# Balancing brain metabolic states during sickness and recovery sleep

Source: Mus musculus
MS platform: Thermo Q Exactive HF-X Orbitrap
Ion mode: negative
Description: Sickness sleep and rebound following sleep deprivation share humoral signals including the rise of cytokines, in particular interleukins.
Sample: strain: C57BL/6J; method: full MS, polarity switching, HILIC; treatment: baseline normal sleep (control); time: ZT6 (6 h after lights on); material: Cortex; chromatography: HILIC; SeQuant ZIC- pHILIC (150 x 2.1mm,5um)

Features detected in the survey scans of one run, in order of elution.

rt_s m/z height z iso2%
37 118.0410 2.8e5 - -
37 107.0443 2.7e5 - -
37 130.0409 2.7e5 - -
37 122.0358 2.7e5 - -
38 121.0294 4.2e6 - -
38 138.0196 3.4e6 - -
38 129.0920 2.5e6 - -
40 85.0295 7.9e5 - -
42 143.1076 3.5e6 - -
43 101.0607 4.4e6 - -
43 93.0345 3.8e6 - -
43 87.0451 3.4e6 - -
43 151.0399 6.6e5 - -
44 106.0410 3.9e6 - -
49 123.0215 4.3e5 - -
52 112.9855 7.9e5 - -
53 93.0345 4.0e6 - -
54 166.9936 1.1e6 - -
56 129.0920 2.5e6 - -
56 85.0295 8.3e5 - -
56 112.9856 7.5e5 - -
57 87.0451 3.5e6 - -
57 73.0295 2.1e6 - -
57 84.0090 1.3e6 - -
57 115.0400 9.0e5 - -
58 93.0345 4.1e6 - -
58 143.1076 3.4e6 - -
60 109.0406 1.0e6 - -
60 107.0363 8.1e5 - -
60 132.0566 5.5e5 - -
60 163.0625 3.3e5 - -
60 120.0566 3.3e5 - -
60 145.0519 3.0e5 - -
60 136.0515 2.9e5 - -
65 121.0294 4.2e6 - -
65 138.0196 3.5e6 - -
65 73.0295 2.1e6 - -
65 93.0013 7.4e5 - -
65 135.9450 7.4e5 - -
67 115.0400 8.7e5 - -
68 157.1233 4.4e6 - -
68 135.9450 7.5e5 - -
73 669.2972 7.3e5 1 -
73 865.5041 3.7e5 1 -
75 506.9894 3.5e6 1 -
75 442.9934 2.8e6 1 -
75 473.2825 2.4e6 1 6
75 293.1794 2.2e6 1 -
75 416.7609 1.1e6 2 -
75 513.2751 1.0e6 1 -
75 353.2003 1.0e6 1 -
75 397.2263 9.5e5 1 -
75 412.9829 8.4e5 - -
75 421.2266 6.3e5 - -
75 489.2776 3.4e5 - -
75 549.3200 2.9e5 - -
75 307.1584 2.8e5 - -
76 834.5307 4.1e6 1 13
76 333.2564 3.4e6 1 -
76 309.1743 1.6e6 1 -
76 885.5516 8.3e5 1 -
76 786.5303 5.8e5 1 -
76 441.2527 5.4e5 - -
76 279.1636 5.4e5 - -
76 883.5354 3.8e5 1 -
76 362.2371 3.5e5 - -
76 337.2054 3.5e5 - -
76 810.5303 3.3e5 - -
76 485.2791 3.2e5 - -
76 502.2939 3.0e5 - -
76 323.1684 2.8e5 - -
76 832.5149 2.8e5 - -
77 305.2483 1.4e6 1 -
77 509.2883 1.2e6 1 -
77 546.3204 8.6e5 1 -
77 331.2641 7.8e5 1 -
77 309.2799 7.1e5 - -
77 75.8091 7.0e5 - -
77 555.2730 6.5e5 1 -
77 75.8098 6.2e5 - -
77 788.5458 6.0e5 1 -
77 449.3273 5.1e5 1 -
77 857.5194 5.1e5 1 -
77 341.1790 4.8e5 1 -
77 329.2484 4.6e5 - -
77 309.1530 4.1e5 - -
77 307.2641 4.0e5 - -
77 241.1445 3.6e5 - -
78 279.2329 2.5e6 1 -
78 241.2173 1.6e6 - -
78 109.0406 1.4e6 - -
78 91.0301 7.8e5 - -
78 82.0410 7.4e5 - -
78 92.0253 7.4e5 - -
78 136.0515 6.8e5 - -
78 111.0563 5.2e5 - -
78 110.0359 4.9e5 - -
78 301.2172 4.8e5 - -
78 148.0516 4.4e5 - -
78 267.2331 4.3e5 - -
78 279.1273 3.8e5 - -
78 122.0359 3.5e5 - -
78 277.1446 3.4e5 - -
78 518.2889 3.2e5 - -
78 451.3428 3.1e5 - -
78 95.0250 3.0e5 - -
78 159.0668 3.0e5 - -
78 295.2277 3.0e5 - -
78 295.1373 3.0e5 - -
78 325.1479 2.9e5 - -
79 253.2174 2.5e6 1 17
79 269.2123 1.1e6 1 -
79 297.1475 9.8e5 - -
79 248.0800 9.7e5 2 -
79 226.2176 8.2e5 - -
79 310.6644 5.2e5 - -
79 311.2229 3.7e5 - -
79 236.0962 3.7e5 - -
79 437.3271 2.8e5 - -
81 171.1390 2.9e6 1 -
81 433.3322 1.6e6 1 -
81 277.1808 1.5e6 - -
81 256.1919 1.3e6 1 -
81 766.5408 1.2e6 1 -
81 750.5457 5.9e5 1 -
81 700.5294 4.4e5 1 -
81 107.0443 4.3e5 - -
82 790.5404 2.3e6 1 -
82 762.5090 2.2e6 1 27
82 746.5143 2.1e6 1 -
82 107.0362 9.7e5 - -
82 774.5456 9.5e5 1 -
82 284.1866 9.2e5 - -
82 748.5308 9.0e5 1 -
82 726.5453 8.5e5 1 -
82 788.5247 7.8e5 1 -
82 213.1860 7.7e5 - -
82 772.5297 7.6e5 1 -
82 132.0566 7.2e5 - -
82 241.1809 7.0e5 - -
82 303.6564 6.8e5 - -
82 722.5137 6.0e5 1 -
82 271.2279 5.7e5 - -
82 293.1756 5.6e5 1 -
82 738.5088 4.6e5 - -
82 742.5401 4.4e5 1 -
82 313.2383 4.2e5 - -
82 88.0403 2.7e5 - -
83 347.2101 3.1e6 2 -
83 70.8168 1.7e6 - -
83 269.1393 5.1e5 - -
83 77.2715 4.2e5 - -
83 635.2912 4.1e5 - -
83 243.1965 3.1e5 - -
84 171.1390 4.1e6 1 -
84 165.0407 1.8e6 - -
84 283.3003 1.7e6 - -
84 239.0597 1.3e6 - -
84 223.0283 1.0e6 - -
84 711.4236 9.9e5 1 -
84 447.1342 7.3e5 1 -
84 313.0787 6.3e5 - -
84 655.4224 4.4e5 1 -
84 608.3210 3.9e5 - -
84 249.1497 3.7e5 - -
84 653.3020 3.7e5 - -
84 253.1445 3.2e5 - -
84 315.2536 3.2e5 - -
84 215.1288 3.1e5 - -
84 285.2067 3.0e5 - -
84 187.1339 3.0e5 - -
84 278.1841 2.9e5 - -
85 297.1261 1.3e6 1 -
85 213.1496 7.6e5 - -
85 339.3267 7.0e5 - -
85 270.2519 4.7e5 - -
85 283.2353 4.4e5 - -
85 284.2559 3.0e5 - -
85 255.2675 2.9e5 - -
86 449.3037 4.4e6 1 -
86 83.0250 1.3e6 - -
86 866.5566 1.3e6 1 -
86 286.2021 8.6e5 - -
86 221.0819 6.5e5 - -
86 283.2465 5.7e5 - -
86 121.0518 3.9e5 - -
86 417.3220 3.5e5 - -
86 249.0322 3.3e5 - -
86 199.1339 3.2e5 - -
87 311.2955 2.3e6 1 -
87 842.5565 1.1e6 - -
87 568.2682 6.9e5 1 -
87 699.4980 6.1e5 - -
87 403.3065 5.9e5 - -
87 664.4201 4.3e5 - -
87 846.5872 4.2e5 - -
87 459.0084 4.0e5 - -
87 310.3114 4.0e5 - -
87 818.5562 3.4e5 - -
87 445.2725 2.8e5 - -
